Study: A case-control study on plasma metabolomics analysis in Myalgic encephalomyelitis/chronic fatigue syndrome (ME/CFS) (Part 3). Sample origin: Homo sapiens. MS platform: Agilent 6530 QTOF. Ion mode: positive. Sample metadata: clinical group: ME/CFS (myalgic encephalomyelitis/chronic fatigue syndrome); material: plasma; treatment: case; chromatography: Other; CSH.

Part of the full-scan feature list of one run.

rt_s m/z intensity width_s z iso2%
24 122.068 1.6e4 5 - -
25 198.097 4.8e4 1 - -
26 144.103 1.8e4 2 - -
27 162.113 2.9e4 2 - -
27 301.142 1.5e4 3 - -
27 150.111 1.1e4 3 - -
27 217.104 5.3e4 2 - -
27 173.078 4.9e4 2 - -
27 261.129 1.4e4 2 - -
27 139.053 1.1e4 2 - -
27 202.179 1.0e4 2 - -
28 195.122 1.0e5 3 - -
28 151.096 4.7e4 3 - -
28 239.148 3.1e4 3 - -
28 168.122 2.0e4 2 - -
28 212.149 1.6e4 2 - -
28 256.175 1.5e4 3 - -
28 344.228 1.4e4 4 - -
28 209.137 1.3e4 3 - -
28 196.130 1.0e4 3 - -
29 187.063 1.6e4 5 - -
29 188.058 1.1e4 4 - -
29 165.112 1.0e4 4 - -
29 203.138 3.4e4 2 - -
29 172.132 1.4e4 3 - -
29 223.152 1.3e4 3 - -
30 193.142 4.0e4 2 - -
30 215.126 3.3e4 2 - -
30 131.162 2.7e4 3 - -
30 133.077 1.8e4 2 - -
30 217.154 7.2e4 1 - -
31 200.072 1.8e4 5 - -
31 251.184 2.1e4 2 - -
31 200.164 1.2e4 3 - -
32 231.169 1.6e4 2 - -
32 224.184 2.5e4 2 - -
32 131.107 1.6e4 2 - -
32 188.055 1.5e4 159 1 -
33 207.158 1.3e5 2 1 -
33 244.189 1.2e5 2 - -
33 226.180 6.4e4 2 - -
33 288.227 4.3e4 2 1 -
33 163.132 2.1e4 2 - -
33 229.141 1.6e4 3 - -
33 266.172 1.5e4 2 - -
33 331.293 1.5e4 2 - -
33 209.194 1.0e4 4 - -
33 214.180 1.7e4 3 - -
33 122.059 1.6e4 14 - -
34 236.166 1.1e4 8 - -
34 314.229 9.9e3 2 - -
35 297.195 1.7e4 3 - -
36 348.126 1.2e4 2 - -
36 228.195 1.2e5 3 1 -
36 272.234 2.9e4 3 - -
36 316.250 2.2e4 2 - -
36 250.177 1.2e4 2 - -
37 292.177 1.4e4 2 - -
42 286.143 7.4e4 3 1 -
43 272.258 2.7e4 2 - -
46 356.278 1.1e4 2 1 -
47 341.279 3.5e5 2 1 3
47 428.383 6.7e4 2 1 -
47 385.316 2.9e4 2 - -
47 442.398 2.3e4 2 1 -
47 344.278 1.2e4 1 - -
50 122.066 1.4e4 11 - -
50 236.166 1.2e4 136 - -
51 214.252 2.8e4 3 1 -
54 331.217 2.1e4 2 - -
60 468.307 1.3e4 3 1 -
60 122.064 1.4e4 12 - -
61 448.325 2.2e4 3 1 -
63 267.185 6.7e5 2 1 -
64 269.196 3.9e4 3 1 -
66 422.372 2.4e4 3 1 7
66 494.323 1.9e4 5 1 -
68 286.273 4.4e5 3 1 2
68 268.262 6.9e4 3 1 -
69 520.339 4.5e4 3 1 7
73 544.339 8.7e4 3 1 9
73 482.323 1.7e4 4 1 -
75 520.339 6.2e5 3 1 6
75 609.227 1.2e4 3 1 40
78 247.226 7.4e4 2 1 -
78 264.252 3.4e4 2 1 -
78 269.209 1.5e4 3 - -
78 308.279 4.7e4 3 1 -
78 291.252 3.1e4 3 1 -
81 466.292 5.0e4 3 1 -
82 496.338 1.5e5 3 1 6
83 122.060 1.4e4 4 - -
86 546.354 2.7e4 4 1 9
89 187.060 1.5e4 157 - -
90 496.338 1.8e6 3 1 5
90 518.321 3.2e4 3 1 -
90 991.670 2.5e4 2 1 -
90 122.056 1.4e4 2 - -
91 522.354 3.6e4 3 1 -
91 585.228 1.3e4 6 - -
97 722.505 1.1e4 4 1 15
98 678.478 1.1e4 4 1 18
98 634.452 1.3e4 4 1 -
98 590.426 1.3e4 3 1 -
99 522.354 2.2e5 3 1 6
99 546.398 1.4e4 3 1 -
101 400.341 1.5e4 3 1 -
107 174.127 3.3e4 3 1 -
111 426.357 1.3e4 3 1 15
111 510.355 4.2e5 4 1 5
111 599.244 1.1e4 4 1 45
124 524.370 2.9e4 4 1 -
129 122.063 1.4e4 5 - -
129 350.304 1.0e4 20 1 -
135 524.370 4.2e5 4 1 6
136 613.258 1.2e4 4 1 40
141 410.261 1.3e4 3 1 -
142 350.306 1.1e4 4 - -
147 122.067 1.2e4 6 - -
149 286.228 1.6e4 3 1 -
150 369.383 3.4e4 3 1 -
155 122.062 1.4e4 9 - -
161 331.283 1.0e4 7 - -
162 714.468 1.3e4 3 1 21
164 122.062 1.3e4 16 - -
166 226.211 9.9e3 56 - -
166 414.320 1.3e4 4 1 -
167 439.212 1.5e4 50 - -
170 374.325 2.1e4 3 1 -
170 357.299 1.5e4 3 - -
173 473.430 7.6e4 3 1 6
173 430.363 5.8e4 3 1 7
173 228.196 4.3e4 2 1 -
173 487.446 2.6e4 3 1 -
173 208.167 1.3e4 3 - -
173 408.307 1.3e4 3 - -
173 244.190 1.2e4 2 - -
176 345.298 4.3e4 3 1 -
176 327.288 1.5e4 3 - -
178 518.368 1.4e4 3 1 -
180 473.430 7.5e4 3 1 7
180 430.364 5.1e4 3 1 -
180 228.196 4.7e4 3 1 -
180 244.190 2.7e4 3 1 -
180 487.445 2.7e4 2 1 -
181 408.308 1.4e4 3 1 -
182 714.603 2.9e4 2 1 -
182 345.299 3.6e5 3 1 4
182 367.281 2.9e5 2 1 4
182 362.325 2.1e5 3 1 4
182 711.573 5.5e4 2 1 -
182 327.288 5.1e4 3 1 -
182 522.879 4.9e4 6 - -
182 366.263 3.3e4 30 - -
182 532.900 1.4e4 19 - -
182 775.160 1.3e4 2 1 -
182 713.594 1.3e4 2 - -
182 389.336 1.2e4 3 - -
182 741.614 1.2e4 2 1 -
182 520.885 1.2e4 3 1 -
182 383.260 9.9e3 2 - -
183 546.917 2.2e4 68 - -
183 432.402 1.8e4 4 1 8
183 562.950 1.1e4 99 - -
183 404.372 9.8e3 5 1 -
183 446.418 1.7e4 5 1 -
186 549.927 3.9e4 113 - -
186 425.197 2.0e4 4 1 -
186 439.212 1.5e4 4 - -
186 225.208 1.1e5 5 1 31
186 211.193 1.0e5 6 1 34
186 564.944 6.4e4 130 - -
186 239.224 3.8e4 5 1 36
187 500.429 5.8e4 2 1 -
188 458.387 1.6e4 2 - -
188 284.294 3.1e4 2 1 -
188 122.058 1.3e4 5 - -
189 381.299 4.1e5 2 1 6
189 236.166 1.4e4 3 - -
189 156.113 1.3e4 40 - -
189 421.291 7.5e5 3 1 4
189 443.346 1.6e5 4 1 6
189 399.309 1.1e5 3 1 5
189 437.265 2.3e4 4 1 -
189 811.568 1.5e4 3 1 19
189 236.167 1.4e4 6 1 -
189 479.250 1.1e4 2 1 -
190 416.335 1.2e6 3 1 5
190 339.288 7.8e4 3 1 -
190 523.881 1.4e4 19 - -
190 413.265 2.4e4 4 - -
191 550.928 1.7e4 93 - -
191 547.925 1.5e4 72 - -
191 486.414 5.1e4 3 1 -
191 472.399 2.0e4 3 - -
191 458.384 1.9e4 3 1 -
192 500.430 6.6e4 3 1 7
192 561.948 2.7e4 119 - -
193 310.308 1.4e4 3 1 -
194 122.062 1.2e4 14 - -
194 565.944 2.9e4 98 1 -
194 300.288 1.3e4 3 1 -
195 576.416 3.4e4 2 1 8
195 489.312 1.7e4 2 - -
195 590.433 1.3e4 2 - -
197 359.314 1.6e4 9 1 -
197 376.341 1.4e4 7 1 -
205 568.425 4.5e4 3 1 -
205 637.466 1.3e4 3 2 -
205 567.418 1.1e4 3 - -
206 391.283 6.1e5 3 1 5
206 478.388 4.6e5 3 1 7
206 492.403 1.6e5 4 1 8
206 803.542 1.1e5 2 1 18
206 413.265 8.1e4 3 1 7
206 435.320 7.3e4 4 1 -
206 149.023 4.4e4 3 1 -
206 464.373 3.9e4 3 1 7
206 450.356 2.0e4 3 1 11
207 615.454 1.4e4 3 2 -
207 593.440 1.3e4 3 2 -
208 571.429 1.5e4 3 2 -
208 371.315 1.2e4 3 1 -
209 549.415 1.3e4 3 1 -
209 122.063 1.2e4 7 - -
210 338.340 2.7e4 4 1 -
210 527.401 1.0e4 3 2 -
211 636.459 1.1e4 3 - -
213 904.691 1.1e4 2 1 -
215 860.665 1.0e4 3 1 -
216 816.638 1.1e4 3 1 -
217 425.196 1.9e4 14 - -
217 772.612 1.0e4 3 - -
218 122.060 1.4e4 21 - -
218 368.424 3.1e4 7 1 -
218 439.212 1.6e4 25 - -
219 312.325 1.1e4 3 1 -
221 301.141 1.7e4 11 - -
221 338.341 1.7e5 3 1 4
221 382.378 6.6e4 3 1 -
221 360.323 2.4e4 2 1 -
221 439.460 2.2e4 4 1 -
221 425.445 1.7e4 4 1 -
221 413.265 1.5e4 4 - -
222 675.675 1.1e5 3 1 14
222 860.214 1.3e4 3 1 17
227 506.419 1.5e4 17 - -
228 122.064 1.2e4 8 - -
229 419.315 1.6e4 17 - -
230 520.435 1.1e4 19 - -
236 934.639 1.5e4 3 1 20
237 226.211 2.1e4 76 - -
242 122.063 1.4e4 10 - -
242 366.371 1.3e4 2 - -
246 125.104 9.9e3 50 - -
246 425.196 2.6e4 61 - -
247 439.212 2.2e4 32 - -
249 570.442 1.0e4 4 1 -
250 800.407 1.0e4 4 - -
250 675.543 1.2e5 4 1 13
255 558.508 9.7e4 5 1 10
255 439.377 8.6e4 5 1 6
255 516.461 2.9e4 5 - -
255 531.479 1.1e4 5 - -
255 544.492 7.1e4 5 1 9
255 501.425 4.9e4 5 1 11
256 935.750 1.2e5 3 1 23
256 479.373 5.6e4 3 1 -
256 474.414 1.9e5 4 1 6
256 257.210 5.5e4 4 - -
256 457.387 3.1e4 4 1 -
256 517.463 1.0e4 5 - -
257 701.558 1.2e5 5 1 12
257 530.477 2.7e4 5 - -
258 780.551 1.3e4 5 1 -
260 253.239 1.2e4 68 1 -
263 754.537 1.2e4 5 1 17
264 239.224 5.1e4 63 - -
267 689.558 7.9e4 5 1 12
268 730.537 4.8e4 4 1 14
271 122.058 1.1e4 5 - -
272 227.205 4.7e4 75 - -
275 780.552 1.5e5 4 1 -
275 806.568 9.3e4 5 1 18
277 241.221 1.9e4 64 - -
279 756.553 1.2e5 10 1 14
280 782.569 3.7e5 5 1 15
280 768.554 2.4e4 5 1 15
280 804.552 1.1e4 5 1 -
281 512.502 2.7e4 12 - -
284 122.056 1.4e4 16 - -
286 1406.138 2.8e4 4 1 -
286 1447.117 1.1e4 4 1 43
287 725.556 6.3e4 6 1 13
287 744.553 1.1e5 7 1 13
287 1509.133 4.6e4 3 1 52
287 1408.144 1.1e4 5 1 -
287 1550.111 1.0e4 4 1 51
288 703.573 2.2e6 6 1 12
288 862.624 7.0e4 3 1 41
288 376.394 2.0e4 4 - -
288 577.517 1.8e4 2 1 -
288 1612.127 5.0e4 4 1 69
289 1588.131 9.9e3 5 1 85
290 806.567 2.4e6 4 1 21
290 828.549 5.0e4 4 1 21
290 522.879 4.6e4 10 1 12
290 904.590 2.3e4 5 1 21
290 764.558 2.1e4 5 1 42
290 886.505 1.1e4 4 - -
290 887.562 6.5e4 5 1 21
291 706.539 1.9e5 3 1 12
291 627.534 1.4e5 5 1 12
291 369.351 2.7e5 5 1 5
291 770.568 5.7e4 6 1 16
291 909.546 2.9e4 3 1 18
292 729.590 5.4e5 4 1 13
292 832.584 1.4e5 4 1 24
292 776.578 3.3e4 4 1 21
292 794.571 2.4e4 6 1 -
292 751.569 1.2e4 5 1 24
292 653.550 1.1e4 4 1 -
293 425.197 1.8e4 9 - -
293 766.572 1.6e4 7 1 -
293 858.598 1.3e4 3 1 -
293 792.588 1.2e4 3 - -
293 793.585 1.0e4 5 - -
293 211.193 1.5e5 78 1 37
293 1210.809 1.7e4 3 1 33
294 225.208 1.3e5 76 - -
294 603.534 6.5e4 3 1 12
294 863.564 1.6e4 3 1 15
294 416.364 1.3e4 4 - -
294 122.059 1.2e4 7 - -
294 479.391 1.2e4 38 - -
297 732.554 2.0e5 7 1 13
297 840.622 1.6e4 6 1 23
297 1514.114 3.4e4 3 1 -
297 1688.997 1.0e4 4 1 -
297 764.529 9.9e3 4 1 -
298 1564.129 2.7e5 4 1 53
298 804.551 1.1e5 5 1 -
298 862.510 1.7e4 5 1 49
298 782.568 3.1e6 5 1 15
298 1628.097 1.5e4 3 1 57
299 1586.114 1.1e4 4 1 88
299 1590.142 8.5e4 4 1 54
299 705.589 4.8e4 6 1 16
300 1616.155 1.8e4 3 1 54
301 830.566 2.7e4 5 1 -
301 808.584 7.4e5 6 1 15
301 1540.124 1.8e5 4 1 -
301 1604.099 9.9e3 3 1 65
302 1567.145 1.1e5 5 - -
302 1562.110 1.2e4 4 1 -
303 790.573 1.8e4 5 1 -
303 536.164 1.0e4 4 1 48
304 758.568 8.7e6 5 1 17
304 1516.128 1.0e6 5 1 47
304 780.551 2.8e5 6 1 -
304 1538.110 7.9e4 5 1 -
304 1159.328 1.7e4 5 2 -
304 781.051 1.5e4 6 - -
304 1538.607 1.4e4 4 1 -
304 1580.100 4.2e4 6 1 48
305 1475.148 2.0e4 4 1 42
305 717.590 2.0e5 5 1 12
305 1642.998 1.0e4 7 - -
306 820.584 1.6e4 9 - -
306 1640.995 9.8e3 7 - -
306 838.510 1.8e4 8 - -
306 740.529 1.5e4 3 1 -
306 817.618 1.2e4 10 - -
307 1542.142 1.5e5 4 1 52
307 834.600 2.9e4 12 1 22
307 1606.113 1.1e4 3 1 58
308 816.617 1.3e4 11 - -
309 694.495 9.8e3 4 1 -
310 673.541 1.4e4 4 1 -
310 720.555 1.6e4 5 1 -
313 1592.158 2.4e4 4 1 66
313 818.604 1.8e4 6 1 -
313 864.525 1.4e4 10 1 44
314 784.583 1.7e6 6 1 14
314 766.573 1.9e5 5 1 -
314 1568.158 9.3e4 4 1 55
314 1550.144 2.5e4 4 1 58
314 429.371 1.1e4 6 - -
314 822.597 9.8e3 11 1 -
314 746.569 7.8e4 5 1 -
314 806.566 5.3e4 11 1 -
314 430.378 3.2e4 5 - -
314 431.385 1.8e4 4 1 -
314 748.556 1.7e4 3 - -
314 788.581 1.4e4 7 - -
314 716.536 1.1e4 6 - -
315 122.055 1.3e4 63 - -
315 842.636 1.6e4 9 1 -
316 792.589 4.1e4 8 1 -
317 640.585 2.4e4 6 1 -
